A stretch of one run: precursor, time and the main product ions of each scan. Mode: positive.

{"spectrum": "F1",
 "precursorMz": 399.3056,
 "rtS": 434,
 "x": [271.225,287.090,335.288,379.725,395.191,396.237,397.156,397.307,399.307],
 "relInt": [38,29,32,23,19,14,31,37,100]}

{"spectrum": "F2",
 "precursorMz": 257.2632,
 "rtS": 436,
 "x": [116.106,179.941,228.064,255.256,257.264],
 "relInt": [38,10,83,65,100]}

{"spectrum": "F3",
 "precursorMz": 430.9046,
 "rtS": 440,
 "x": [193.878,226.952,227.956,228.955,294.939,303.148,313.309,386.887,386.918,388.161,410.289,429.217,429.303],
 "relInt": [44,100,45,42,52,36,62,38,54,51,26,32,46]}

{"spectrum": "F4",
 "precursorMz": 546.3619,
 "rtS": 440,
 "x": [213.097,219.174,236.135,297.237,345.252,364.040,366.893,413.274,447.295,448.862,460.990,510.790,511.816,526.970],
 "relInt": [56,56,100,56,61,42,55,53,39,30,47,67,56,65]}

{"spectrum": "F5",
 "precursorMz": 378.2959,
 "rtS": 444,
 "x": [172.112,195.133,244.923,256.227,282.944,293.182,293.216,332.288,335.915,337.248,357.199,376.314,378.298],
 "relInt": [41,29,38,27,33,37,28,29,30,16,31,74,100]}

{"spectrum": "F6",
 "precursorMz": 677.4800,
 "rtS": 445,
 "x": [282.877,320.858,341.064,424.898,437.845,449.381,452.847,498.837,542.907,609.134,630.814,653.413,668.394,677.488],
 "relInt": [29,30,52,38,33,36,32,36,39,28,32,33,29,100]}

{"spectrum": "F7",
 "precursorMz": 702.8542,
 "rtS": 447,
 "x": [158.957,158.973,226.951,227.962,292.903,403.228,419.369,430.911,465.320,498.893,566.898,614.091,628.138,633.450],
 "relInt": [25,32,100,26,29,25,26,68,24,22,39,32,24,22]}

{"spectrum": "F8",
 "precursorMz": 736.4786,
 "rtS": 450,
 "x": [107.967,226.950,282.866,294.943,299.197,309.166,334.862,362.935,430.917,567.878,601.212,634.885,703.853,736.482],
 "relInt": [41,54,42,37,46,46,42,54,89,37,41,58,43,100]}

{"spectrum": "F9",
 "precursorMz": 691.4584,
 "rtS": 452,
 "x": [158.962,226.950,246.890,359.225,419.838,420.875,424.898,429.386,490.925,527.286,555.088,576.801,586.222,691.466],
 "relInt": [22,44,34,44,26,27,35,29,27,29,25,28,51,100]}

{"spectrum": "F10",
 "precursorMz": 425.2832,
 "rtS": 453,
 "x": [177.066,197.971,288.936,289.019,300.910,314.875,331.219,337.222,360.766,366.158,389.236,423.280,425.290],
 "relInt": [21,8,22,16,17,19,19,19,15,9,20,19,100]}

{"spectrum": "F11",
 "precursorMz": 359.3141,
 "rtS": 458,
 "x": [226.954,250.080,250.723,267.268,282.873,311.150,341.301,357.327],
 "relInt": [100,49,16,47,5,41,49,20]}

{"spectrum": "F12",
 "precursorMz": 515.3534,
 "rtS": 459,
 "x": [158.975,175.806,244.924,282.195,287.198,371.997,381.297,395.220,456.336,468.758,508.199,513.313,513.372,515.356],
 "relInt": [27,30,20,25,24,18,19,29,20,19,21,24,23,100]}

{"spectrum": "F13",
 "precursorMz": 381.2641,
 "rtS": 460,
 "x": [166.904,310.364,376.857,377.282,379.167,379.303,381.265],
 "relInt": [27,5,9,32,24,27,100]}

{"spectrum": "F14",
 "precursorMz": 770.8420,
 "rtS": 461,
 "x": [140.013,158.957,160.948,226.954,292.926,362.926,430.912,483.037,488.569,498.909,537.218,566.890,577.130,635.878],
 "relInt": [34,29,45,84,32,50,100,30,41,65,34,85,32,50]}

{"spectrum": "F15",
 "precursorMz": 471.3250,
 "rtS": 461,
 "x": [220.039,226.950,302.116,388.824,441.660,456.484,469.279,471.323],
 "relInt": [18,20,4,16,19,4,23,100]}

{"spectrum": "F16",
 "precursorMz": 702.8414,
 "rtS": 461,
 "x": [226.948,244.920,362.928,430.910,452.292,498.877,498.912,559.316,565.172,566.884,566.934,633.426,659.288,660.304],
 "relInt": [51,21,34,100,17,21,25,24,19,19,19,21,30,17]}

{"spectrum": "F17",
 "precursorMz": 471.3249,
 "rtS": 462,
 "x": [135.053,140.067,190.952,200.950,216.929,251.057,252.873,267.102,336.928,337.865,406.829,418.163,457.390,468.309],
 "relInt": [53,42,37,100,56,38,43,37,62,63,42,57,47,52]}

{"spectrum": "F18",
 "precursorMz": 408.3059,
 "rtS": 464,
 "x": [123.092,151.098,192.139,221.177,236.160,238.057,250.175,251.186,266.171,267.171,334.261,362.296,406.288,406.344],
 "relInt": [22,22,21,51,20,18,100,37,41,19,21,29,27,21]}

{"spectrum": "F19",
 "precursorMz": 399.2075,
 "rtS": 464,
 "x": [172.018,226.956,300.929,329.236,397.302,399.209],
 "relInt": [30,30,4,28,23,100]}

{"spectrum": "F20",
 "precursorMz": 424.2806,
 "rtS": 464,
 "x": [252.127,266.153,311.157,386.183,421.218,421.794],
 "relInt": [100,38,31,43,48,22]}

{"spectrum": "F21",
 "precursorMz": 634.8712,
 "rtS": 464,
 "x": [158.963,226.952,250.143,285.332,362.238,362.932,363.933,408.300,430.913,498.902,538.025,566.889,633.371,634.873],
 "relInt": [47,100,29,37,25,80,29,24,24,35,24,26,29,24]}

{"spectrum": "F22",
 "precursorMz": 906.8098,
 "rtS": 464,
 "x": [117.073,158.965,226.957,287.201,301.214,362.932,399.198,430.931,634.868,699.119,702.845,710.893,775.123,861.416],
 "relInt": [37,73,100,37,45,51,37,42,37,48,36,35,36,45]}

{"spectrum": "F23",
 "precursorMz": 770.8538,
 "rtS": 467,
 "x": [158.966,226.950,227.947,235.137,362.276,401.201,430.911,492.890,498.899,566.863,566.899,573.145,632.836,702.887],
 "relInt": [42,38,36,36,42,39,37,36,100,34,60,41,31,42]}

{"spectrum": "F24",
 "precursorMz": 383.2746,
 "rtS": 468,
 "x": [143.029,171.025,297.203,301.204,313.165,331.219,363.842,369.812,381.182,381.302,383.273],
 "relInt": [18,22,21,15,20,21,21,23,18,15,100]}

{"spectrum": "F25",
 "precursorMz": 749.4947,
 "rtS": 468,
 "x": [331.139,367.786,382.877,387.201,393.236,441.312,509.285,683.447,693.358,694.375,709.383,734.747,747.556,749.498],
 "relInt": [28,25,22,22,20,24,19,23,25,24,24,21,21,100]}

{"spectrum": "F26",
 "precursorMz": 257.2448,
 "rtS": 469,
 "x": [89.054,103.074,104.073,114.859,114.916,117.090,144.966,149.129,199.173,201.179,213.190,219.210,243.052,257.247],
 "relInt": [40,32,35,41,15,37,46,27,4,33,18,27,32,100]}

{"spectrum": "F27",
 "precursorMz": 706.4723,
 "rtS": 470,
 "x": [162.046,226.947,301.204,302.199,323.162,335.962,353.095,362.929,430.914,566.939,641.147,697.405,703.752,706.478],
 "relInt": [46,37,35,44,42,41,42,41,57,34,36,34,39,100]}

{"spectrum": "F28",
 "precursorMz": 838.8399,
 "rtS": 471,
 "x": [120.138,158.962,226.946,299.204,338.906,387.189,462.894,566.895,568.904,636.887,702.853,771.824,803.483,835.577],
 "relInt": [42,41,100,39,36,37,43,49,39,43,66,36,36,38]}

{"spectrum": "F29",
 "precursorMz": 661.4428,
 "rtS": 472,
 "x": [175.149,226.951,302.033,329.092,421.247,437.187,450.289,495.274,560.819,622.529,624.820,659.415,659.824,661.450],
 "relInt": [25,23,23,19,29,25,30,27,23,22,25,19,27,100]}

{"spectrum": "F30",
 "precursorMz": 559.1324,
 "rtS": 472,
 "x": [173.085,216.914,226.945,258.200,285.945,322.754,352.886,353.024,381.290,407.235,434.880,489.890,556.636,559.127],
 "relInt": [73,51,61,92,73,81,59,64,56,63,51,59,63,100]}

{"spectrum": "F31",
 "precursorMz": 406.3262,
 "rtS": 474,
 "x": [133.085,135.004,136.075,184.225,226.958,250.180,279.805,301.740,319.679,341.170,360.322,361.337,362.295,406.329],
 "relInt": [5,4,4,5,5,6,4,4,5,4,15,7,7,100]}

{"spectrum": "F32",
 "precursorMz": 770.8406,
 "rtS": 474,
 "x": [158.967,225.066,226.952,360.324,360.918,362.922,363.926,374.304,422.866,430.919,566.891,567.892,749.457,768.677],
 "relInt": [87,40,44,40,49,100,46,41,39,40,79,37,43,37]}

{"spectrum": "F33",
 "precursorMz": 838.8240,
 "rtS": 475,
 "x": [158.960,162.046,226.952,410.148,430.920,566.886,566.963,567.883,634.878,702.869,702.940,770.833,788.223,817.752],
 "relInt": [52,42,41,35,78,38,36,41,52,100,41,45,38,42]}

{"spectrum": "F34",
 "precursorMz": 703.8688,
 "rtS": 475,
 "x": [158.959,213.016,226.951,294.940,359.101,363.220,363.937,422.931,430.912,431.930,566.908,701.411,701.537,701.622],
 "relInt": [41,41,81,47,42,42,39,37,100,41,38,38,37,44]}

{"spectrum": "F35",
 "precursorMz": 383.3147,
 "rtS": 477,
 "x": [134.970,221.184,227.950,228.281,285.174,338.327,339.335,381.088,381.232,381.288],
 "relInt": [63,7,63,44,73,41,49,59,52,100]}

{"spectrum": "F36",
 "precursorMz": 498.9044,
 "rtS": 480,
 "x": [226.951,228.958,246.896,267.219,362.921,362.936,363.922,381.309,415.271,430.901,475.382,496.338,496.999,497.322],
 "relInt": [100,25,18,15,20,25,25,20,22,28,23,33,16,28]}

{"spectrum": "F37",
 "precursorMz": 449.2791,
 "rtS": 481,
 "x": [93.941,263.129,334.177,339.290,368.335,381.299,382.284,382.323,383.278,384.873,385.842,403.260,404.280,447.341],
 "relInt": [24,21,21,13,32,100,22,24,21,7,15,18,16,12]}

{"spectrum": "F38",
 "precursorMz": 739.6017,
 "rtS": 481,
 "x": [226.949,235.998,311.016,329.088,336.798,378.322,381.300,383.302,464.904,704.766,706.807,721.963,735.426,736.366],
 "relInt": [47,19,16,18,17,16,100,29,21,26,16,25,17,24]}

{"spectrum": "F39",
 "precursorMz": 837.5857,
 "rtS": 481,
 "x": [158.963,200.953,226.947,265.092,296.901,362.929,430.915,449.971,564.841,566.881,567.896,634.876,704.888,834.650],
 "relInt": [26,28,100,34,25,45,42,28,26,42,30,35,26,25]}

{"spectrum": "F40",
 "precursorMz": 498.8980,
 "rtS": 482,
 "x": [175.784,226.950,227.956,294.934,362.926,362.960,430.918,455.158,456.135,458.114,467.306,496.258,496.836,497.380],
 "relInt": [29,100,25,25,48,26,25,23,25,30,26,33,21,27]}

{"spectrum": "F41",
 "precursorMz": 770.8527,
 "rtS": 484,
 "x": [158.968,226.949,286.143,294.950,362.920,365.214,459.397,497.962,498.914,498.981,566.872,634.877,702.857,710.824],
 "relInt": [87,87,44,54,46,37,54,41,100,55,41,49,56,58]}

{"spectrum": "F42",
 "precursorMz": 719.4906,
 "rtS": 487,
 "x": [256.954,258.910,265.945,287.117,373.180,375.244,383.980,413.266,423.181,447.918,515.918,638.974,674.475,719.488],
 "relInt": [26,29,26,27,28,30,37,28,26,26,32,27,34,100]}

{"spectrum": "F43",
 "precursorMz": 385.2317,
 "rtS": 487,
 "x": [173.900,184.890,242.199,315.222,338.335,367.218,383.162,383.277,385.234],
 "relInt": [5,25,21,30,27,44,17,83,100]}

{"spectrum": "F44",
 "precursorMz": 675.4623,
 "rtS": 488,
 "x": [226.945,284.073,362.917,365.134,385.241,397.117,566.863,566.911,573.131,654.742,671.976,672.425,672.925,675.468],
 "relInt": [36,20,34,19,27,21,24,22,22,25,22,20,20,100]}

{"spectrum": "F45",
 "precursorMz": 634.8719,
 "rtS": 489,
 "x": [88.005,188.160,226.951,235.925,287.235,308.176,362.929,365.100,406.308,430.906,432.926,435.183,441.425,631.447],
 "relInt": [54,58,86,49,72,69,100,49,59,58,43,62,58,80]}

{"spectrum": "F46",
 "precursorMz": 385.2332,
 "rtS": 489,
 "x": [109.064,123.891,273.141,315.232,337.862,338.338,369.831,382.301,383.232,383.274,385.236],
 "relInt": [26,5,23,28,37,33,5,16,32,100,91]}

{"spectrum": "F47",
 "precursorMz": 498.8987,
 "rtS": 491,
 "x": [90.972,109.924,154.092,158.965,184.033,225.995,226.952,294.940,319.135,362.927,368.760,496.311,496.804,497.243],
 "relInt": [33,22,34,25,24,27,100,29,30,96,23,30,24,24]}

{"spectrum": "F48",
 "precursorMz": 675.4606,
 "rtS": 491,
 "x": [294.950,322.868,332.190,378.900,542.888,543.079,581.874,584.888,629.450,651.852,655.057,672.197,673.534,675.458],
 "relInt": [18,20,22,23,20,28,31,17,28,21,32,17,22,100]}

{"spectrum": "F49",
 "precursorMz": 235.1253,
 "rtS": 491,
 "x": [194.114,207.865,210.906,233.184],
 "relInt": [83,25,100,97]}

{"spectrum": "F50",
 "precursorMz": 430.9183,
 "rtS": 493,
 "x": [158.968,225.992,226.954,227.032,227.951,299.225,320.847,336.331,362.927,369.357,428.352,429.221],
 "relInt": [25,35,100,4,48,20,29,18,8,20,20,7]}

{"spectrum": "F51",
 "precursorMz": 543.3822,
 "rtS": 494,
 "x": [176.040,200.953,226.947,270.970,336.926,460.947,497.359,498.384,498.606,522.598,533.663,534.283,541.498,543.390],
 "relInt": [36,22,30,22,20,29,23,21,44,21,28,21,21,100]}

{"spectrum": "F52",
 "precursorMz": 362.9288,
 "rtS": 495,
 "x": [149.022,158.965,226.951,227.962,230.019,283.871,296.994,361.188,361.322],
 "relInt": [39,57,100,44,20,25,50,30,28]}

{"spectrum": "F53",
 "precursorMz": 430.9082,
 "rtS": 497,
 "x": [108.918,158.957,226.952,226.998,247.008,295.932,317.207,320.865,383.298,403.192,428.232,428.306,429.303],
 "relInt": [9,13,100,14,9,17,6,11,11,8,13,13,16]}

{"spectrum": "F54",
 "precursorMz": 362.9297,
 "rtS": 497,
 "x": [158.966,159.969,226.952,227.953,229.159,229.756,252.886,271.304,333.061,347.315,361.155,361.200,361.370,361.401],
 "relInt": [27,43,100,20,23,21,18,24,20,23,24,24,14,17]}

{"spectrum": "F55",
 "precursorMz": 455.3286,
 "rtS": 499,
 "x": [205.028,234.987,235.121,248.236,292.300,320.865,407.468],
 "relInt": [12,57,100,12,65,69,37]}

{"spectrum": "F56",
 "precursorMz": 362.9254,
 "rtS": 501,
 "x": [158.964,226.952,226.977,291.154,295.111,344.250,349.339,360.177,361.099,361.152,361.205],
 "relInt": [76,100,33,24,41,23,25,40,11,36,20]}

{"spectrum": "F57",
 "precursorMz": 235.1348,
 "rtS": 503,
 "x": [220.783],
 "relInt": [100]}

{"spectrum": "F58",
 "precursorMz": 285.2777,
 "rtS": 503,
 "x": [139.115,167.140,215.191,217.085,239.983,265.251,283.174],
 "relInt": [100,77,23,100,55,32,62]}

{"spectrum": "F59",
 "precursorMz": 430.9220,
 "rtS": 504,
 "x": [126.002,144.988,158.962,225.986,226.777,226.950,227.082,228.946,362.922,428.244,429.035,429.205,429.303,429.361],
 "relInt": [13,16,13,13,13,100,17,14,22,18,20,17,13,12]}

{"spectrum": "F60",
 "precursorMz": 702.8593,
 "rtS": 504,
 "x": [158.965,226.951,362.931,365.134,430.915,431.915,434.001,466.222,601.217,639.210,667.875,699.464,699.509,701.094],
 "relInt": [79,50,87,25,100,23,21,23,20,25,24,33,31,27]}

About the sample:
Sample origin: Homo sapiens
Acquired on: maXis
Preparation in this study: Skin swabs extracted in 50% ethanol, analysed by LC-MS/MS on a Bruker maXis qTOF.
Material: facial skin swab
Time: day 9
Study: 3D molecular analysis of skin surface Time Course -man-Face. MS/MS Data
